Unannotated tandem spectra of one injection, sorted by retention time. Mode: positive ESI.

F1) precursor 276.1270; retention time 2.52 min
<pre>
276.1272; 100
230.1225; 25
169.0708; 15
172.1327; 14
154.1240; 14
260.1057; 11
127.1350; 9
258.9855; 9
135.0793; 9
157.1220; 9
221.1094; 9
259.1141; 9
121.1006; 8
247.0824; 8
173.0795; 8
152.1054; 7
230.0941; 7
230.9534; 7
86.9917; 7
214.9580; 7
177.0726; 6
268.9483; 6
138.0927; 6
236.9872; 5
258.1043; 5
</pre>

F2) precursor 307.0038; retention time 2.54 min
<pre>
168.9459; 100
201.9915; 92
145.0487; 84
289.1388; 81
159.0294; 78
270.0971; 76
149.0392; 68
146.0235; 65
142.9500; 62
188.0730; 54
263.0046; 54
151.0064; 51
249.1576; 51
282.9115; 46
146.0645; 43
303.8508; 35
</pre>

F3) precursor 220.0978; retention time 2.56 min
<pre>
220.0987; 100
174.0894; 20
177.0812; 8
155.0285; 7
193.0022; 7
160.0904; 7
167.9523; 6
175.0920; 6
105.0710; 6
173.0256; 6
120.0840; 5
146.1055; 5
202.9849; 5
131.0498; 4
196.0254; 4
</pre>

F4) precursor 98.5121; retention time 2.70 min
<pre>
87.0045; 100
96.0100; 60
86.9387; 44
95.0069; 31
87.1008; 18
</pre>

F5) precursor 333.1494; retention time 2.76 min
<pre>
333.1455; 100
230.1414; 21
240.1112; 18
226.0688; 17
230.1193; 15
276.9662; 14
79.0566; 14
204.0079; 13
227.0592; 13
289.1305; 13
81.0324; 13
153.0925; 12
202.9503; 12
294.0593; 12
318.9356; 12
244.0316; 11
149.0612; 10
209.0028; 10
310.9236; 10
172.9716; 9
301.0671; 9
326.3719; 9
172.1252; 9
315.1345; 9
86.0934; 8
230.9585; 8
149.0132; 7
199.0769; 7
</pre>

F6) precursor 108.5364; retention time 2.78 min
<pre>
98.5119; 100
96.0100; 24
95.0117; 16
105.0150; 11
99.2279; 5
</pre>

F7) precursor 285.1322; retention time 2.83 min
<pre>
285.1314; 100
256.1758; 9
268.1068; 8
165.1368; 6
283.0094; 6
182.0045; 6
225.0163; 6
231.9783; 6
205.0210; 6
262.9977; 6
260.9795; 5
240.9802; 5
124.0388; 5
199.9760; 5
123.1185; 4
175.0278; 4
283.1860; 4
209.0341; 4
280.9571; 4
210.0262; 4
214.9656; 3
231.9405; 3
</pre>

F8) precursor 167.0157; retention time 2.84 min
<pre>
84.9595; 100
143.9958; 56
162.0103; 37
149.0101; 30
125.9797; 18
99.0186; 13
165.0111; 13
74.9293; 10
152.0186; 10
86.9746; 8
120.9837; 8
140.9479; 7
160.0440; 5
</pre>

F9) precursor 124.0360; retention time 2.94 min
<pre>
124.0370; 100
90.9487; 32
83.0223; 29
84.9591; 27
106.0023; 25
</pre>

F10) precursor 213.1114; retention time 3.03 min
<pre>
213.1088; 100
84.9583; 26
162.0110; 23
196.0701; 12
125.9742; 12
125.9846; 12
128.0610; 12
207.0553; 11
93.0197; 10
131.9302; 8
143.0005; 8
143.9734; 6
201.0246; 6
</pre>

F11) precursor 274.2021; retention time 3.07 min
<pre>
274.2031; 100
215.1263; 16
217.1396; 13
251.0155; 13
85.0320; 12
113.0928; 11
247.0879; 11
133.1010; 10
213.1721; 10
146.9994; 10
149.0745; 9
206.0310; 9
233.9725; 8
240.0148; 8
190.9943; 8
111.1166; 7
204.9312; 6
145.0235; 6
</pre>

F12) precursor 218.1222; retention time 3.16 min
<pre>
218.1213; 100
171.9640; 10
134.9610; 10
167.0230; 9
114.1277; 8
125.0297; 8
201.0928; 8
149.0095; 7
194.9991; 7
175.9205; 7
159.0025; 7
172.1145; 7
128.9853; 6
182.9582; 6
209.0236; 6
190.0040; 6
179.0013; 5
150.9772; 5
97.1037; 4
173.1131; 4
172.9608; 3
</pre>

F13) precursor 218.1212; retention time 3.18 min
<pre>
218.1181; 100
158.0073; 19
201.1005; 18
133.0012; 12
95.0843; 12
161.1285; 11
202.0974; 11
165.0118; 11
87.0261; 10
117.0368; 9
213.0210; 9
76.0220; 9
192.9979; 9
167.0236; 8
171.0074; 8
195.0165; 8
211.0138; 8
75.9726; 7
96.9994; 7
</pre>

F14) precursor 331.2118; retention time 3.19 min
<pre>
331.2104; 100
329.1978; 11
186.0170; 7
191.0175; 7
175.1111; 6
238.9502; 5
240.1902; 5
253.0210; 5
116.0173; 4
286.9261; 4
120.0665; 3
120.0083; 3
204.9864; 3
246.9735; 3
252.9483; 3
302.1398; 3
</pre>

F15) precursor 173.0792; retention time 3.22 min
<pre>
150.0155; 100
173.0759; 26
160.0372; 18
149.0184; 15
109.0938; 14
84.9603; 14
93.0713; 13
132.0030; 11
148.9786; 10
131.9324; 9
151.0189; 9
169.9981; 9
</pre>

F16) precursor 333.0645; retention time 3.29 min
<pre>
333.0604; 100
331.1830; 16
313.1688; 14
331.2104; 12
149.0598; 10
330.9248; 8
330.1007; 7
166.9797; 6
152.9608; 6
318.1113; 6
193.0434; 6
292.2754; 5
277.0404; 5
265.1518; 5
273.1416; 5
197.8916; 5
189.9864; 4
268.0170; 4
195.1101; 4
213.1238; 4
233.0760; 4
285.0598; 4
312.9663; 4
324.0081; 4
300.1443; 4
112.0294; 3
223.1539; 3
295.2454; 3
</pre>

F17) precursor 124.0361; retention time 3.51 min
<pre>
124.0399; 100
80.0481; 36
84.9609; 32
112.9097; 16
</pre>

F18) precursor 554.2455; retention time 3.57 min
<pre>
554.2440; 100
536.2308; 33
518.2195; 26
130.0550; 17
233.9836; 17
505.8449; 17
231.1747; 17
505.4740; 16
406.0058; 16
131.0046; 15
157.1347; 15
482.1932; 14
126.0225; 13
179.0546; 13
369.2029; 13
413.3358; 13
462.1022; 13
325.9550; 13
386.9514; 13
397.8803; 13
271.9470; 12
380.8561; 12
216.9662; 12
256.1519; 12
346.9996; 12
501.2149; 12
173.0085; 11
290.0845; 11
</pre>

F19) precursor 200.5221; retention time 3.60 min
<pre>
163.1457; 100
140.1449; 85
176.9708; 30
128.9565; 29
171.1265; 28
178.0566; 28
150.0341; 27
163.1221; 27
81.9203; 24
182.9447; 23
84.0846; 21
165.1209; 21
76.9283; 20
181.9884; 20
178.9782; 17
84.9584; 16
159.9439; 14
168.9640; 14
116.9736; 11
</pre>

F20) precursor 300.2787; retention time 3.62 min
<pre>
300.2821; 100
140.1395; 53
209.1498; 26
263.7366; 23
175.0418; 18
273.1415; 18
290.9132; 16
282.0264; 15
105.0680; 14
294.9683; 14
208.9215; 13
150.0127; 13
219.0676; 13
231.0980; 13
163.0397; 11
245.0745; 9
188.0698; 9
209.0002; 8
231.0160; 7
</pre>

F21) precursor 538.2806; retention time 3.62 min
<pre>
538.2757; 100
502.2566; 38
148.0058; 27
484.2500; 25
520.2606; 21
498.4978; 19
400.1136; 16
316.3398; 15
509.9980; 14
521.2645; 13
107.0797; 12
383.9218; 11
535.2961; 10
361.6719; 10
377.8672; 10
419.0601; 10
508.7590; 10
451.9754; 10
522.0159; 10
300.9273; 9
518.9478; 9
248.9112; 9
419.1563; 9
520.0084; 9
473.1351; 9
295.2359; 8
408.1618; 8
490.0962; 8
</pre>

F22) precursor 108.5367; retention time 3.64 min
<pre>
87.0001; 100
94.0199; 82
82.0650; 50
86.0038; 29
</pre>

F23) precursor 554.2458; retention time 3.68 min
<pre>
554.2459; 100
536.2390; 48
500.2116; 20
537.2371; 20
504.5341; 10
518.2198; 9
303.2869; 9
337.9549; 9
538.2852; 9
458.8322; 8
247.1467; 8
526.7396; 8
411.0149; 8
422.1822; 8
511.0059; 8
167.0281; 7
480.2848; 7
344.9408; 6
364.0160; 6
532.6053; 6
164.9604; 6
340.8554; 6
339.1964; 6
536.1804; 6
253.0166; 6
266.0487; 6
319.2459; 6
369.2108; 6
</pre>

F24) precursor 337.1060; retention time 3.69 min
<pre>
337.1064; 100
89.0598; 13
234.9262; 10
316.0383; 10
315.3683; 9
256.0021; 9
270.9646; 8
109.0284; 8
157.9465; 8
316.6670; 7
315.8730; 7
236.9661; 6
246.9479; 6
215.1483; 6
239.9912; 6
308.8984; 6
251.9456; 5
283.0199; 5
290.1965; 5
318.1755; 5
331.8213; 5
130.9984; 4
273.0743; 4
255.1196; 4
294.9582; 4
311.1784; 3
</pre>

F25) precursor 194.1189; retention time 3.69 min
<pre>
194.1225; 100
149.0084; 17
131.0029; 15
97.0163; 14
164.9759; 10
173.0087; 10
148.9879; 9
99.0589; 8
136.0503; 8
137.0614; 8
</pre>

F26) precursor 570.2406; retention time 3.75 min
<pre>
570.2429; 100
552.2254; 8
534.2330; 7
163.9707; 6
553.2290; 6
554.2769; 5
513.9890; 5
199.9910; 4
522.9656; 3
488.1332; 3
310.2139; 3
167.0242; 3
516.2088; 3
500.2649; 3
525.2488; 3
554.2151; 3
323.9693; 2
521.7283; 2
191.9615; 2
536.5226; 2
144.8232; 2
520.9528; 2
542.2126; 2
283.1405; 2
347.1432; 2
517.2196; 2
544.0725; 2
567.6263; 2
</pre>

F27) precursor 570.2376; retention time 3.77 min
<pre>
570.2404; 100
552.2170; 17
554.2734; 9
527.0109; 8
516.2835; 6
135.9738; 5
424.7617; 5
473.0867; 5
537.2832; 5
313.1494; 5
426.7952; 5
209.0919; 4
537.5016; 4
506.2263; 4
148.0040; 4
523.0233; 4
480.8721; 4
350.9013; 4
534.5887; 4
568.5466; 4
183.9750; 4
199.9839; 4
435.1396; 4
520.1110; 4
526.5032; 4
556.2324; 4
191.1898; 3
311.2322; 3
</pre>

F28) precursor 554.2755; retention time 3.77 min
<pre>
554.2829; 100
500.2404; 42
518.2505; 18
536.2816; 17
519.2499; 14
552.2305; 14
501.2615; 13
148.0087; 12
502.2327; 12
526.2357; 11
539.2175; 11
534.3066; 11
297.0955; 9
402.4042; 9
429.1682; 8
336.2437; 8
404.3633; 8
536.1730; 8
239.1333; 8
380.0804; 7
461.0289; 7
253.1617; 7
537.2650; 7
180.0249; 7
320.8911; 6
489.7267; 6
520.5414; 6
418.8254; 6
</pre>

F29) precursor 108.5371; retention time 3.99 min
<pre>
98.5146; 100
87.0041; 34
96.0083; 21
87.0356; 16
97.5125; 13
</pre>

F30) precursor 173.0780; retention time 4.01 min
<pre>
150.0170; 100
173.0817; 63
132.0029; 21
149.9433; 20
126.1306; 18
100.9952; 13
80.9458; 10
112.9590; 10
151.0144; 9
110.0912; 9
130.9645; 8
133.9224; 7
167.9515; 5
</pre>

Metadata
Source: Mus musculus
Acquired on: maXis
Study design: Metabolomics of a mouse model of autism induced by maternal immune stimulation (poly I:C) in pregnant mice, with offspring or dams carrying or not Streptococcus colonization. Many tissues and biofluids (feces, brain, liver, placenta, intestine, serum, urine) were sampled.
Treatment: poly I:C, no Streptococcus
Material: fetal intestine
Data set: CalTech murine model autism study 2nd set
